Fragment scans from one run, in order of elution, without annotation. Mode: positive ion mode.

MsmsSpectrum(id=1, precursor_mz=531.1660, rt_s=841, mass=np.array([188.070, 205.095, 529.190, 531.164, 189.074, 303.100, 377.046, 443.140, 355.095, 432.094]), RelativeIntensity=np.array([999, 770, 662, 493, 481, 463, 433, 415, 409, 409]))

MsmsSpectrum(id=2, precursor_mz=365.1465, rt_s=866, mass=np.array([119.053, 181.087, 351.085, 279.029, 239.033, 357.035, 275.103, 325.069, 199.104, 307.701]), RelativeIntensity=np.array([999, 999, 984, 970, 925, 925, 867, 852, 823, 823]))

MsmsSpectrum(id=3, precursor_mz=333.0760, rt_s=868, mass=np.array([331.128, 331.168, 147.000, 232.116, 313.075, 330.279, 266.999, 320.101, 241.027, 330.974]), RelativeIntensity=np.array([999, 911, 768, 736, 692, 659, 648, 648, 626, 626]))

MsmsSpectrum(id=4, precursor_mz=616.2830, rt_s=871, mass=np.array([317.110, 613.239, 616.281, 482.195, 417.976, 599.140, 400.211, 190.142, 192.075, 468.661]), RelativeIntensity=np.array([999, 977, 922, 758, 746, 736, 714, 670, 659, 659]))

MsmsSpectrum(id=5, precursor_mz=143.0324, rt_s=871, mass=np.array([143.034, 102.010, 103.958, 133.983, 116.967, 123.050, 140.057, 125.024, 121.963, 122.044]), RelativeIntensity=np.array([999, 195, 186, 176, 158, 158, 155, 124, 71, 62]))

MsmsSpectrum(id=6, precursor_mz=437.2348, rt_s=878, mass=np.array([437.237, 281.024, 435.111, 399.175, 401.467, 355.436, 226.987, 435.279, 257.073, 325.081]), RelativeIntensity=np.array([999, 153, 105, 94, 90, 85, 82, 81, 77, 75]))

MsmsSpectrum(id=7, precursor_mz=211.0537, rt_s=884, mass=np.array([133.978, 98.976, 130.066, 159.046, 184.959, 163.962, 134.973, 130.987, 98.989, 192.071]), RelativeIntensity=np.array([999, 707, 601, 601, 592, 566, 557, 548, 539, 539]))

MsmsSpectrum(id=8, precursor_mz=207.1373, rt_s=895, mass=np.array([162.055, 184.971, 186.072, 121.903, 158.966, 177.039, 142.063, 118.065, 156.976, 116.944]), RelativeIntensity=np.array([999, 876, 524, 500, 500, 491, 467, 450, 450, 442]))

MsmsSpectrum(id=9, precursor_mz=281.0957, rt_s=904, mass=np.array([248.104, 257.038, 257.105, 154.042, 241.095, 279.167, 254.982, 260.052, 262.011, 213.037]), RelativeIntensity=np.array([999, 755, 755, 677, 677, 677, 666, 666, 644, 633]))

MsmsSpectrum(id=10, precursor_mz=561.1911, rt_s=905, mass=np.array([561.193, 547.144, 293.102, 337.074, 529.130, 483.769, 147.045, 409.952, 391.708, 98.060]), RelativeIntensity=np.array([999, 366, 157, 155, 154, 121, 118, 118, 116, 114]))

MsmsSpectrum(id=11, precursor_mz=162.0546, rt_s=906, mass=np.array([144.044, 162.057, 135.047, 146.075, 132.993, 107.024, 142.984, 90.066, 131.050, 118.928]), RelativeIntensity=np.array([999, 892, 666, 623, 612, 580, 569, 559, 559, 548]))

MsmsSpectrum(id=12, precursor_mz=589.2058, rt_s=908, mass=np.array([589.209, 587.220, 587.134, 525.795, 429.158, 538.740, 420.101, 475.262, 562.512, 207.919]), RelativeIntensity=np.array([999, 509, 484, 427, 402, 402, 396, 383, 364, 352]))

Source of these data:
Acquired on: maXis
Dose: 10 mg per 100 uL
Material: plant feed
Run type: medium control
Study: Autism MIA mouse model 20140808
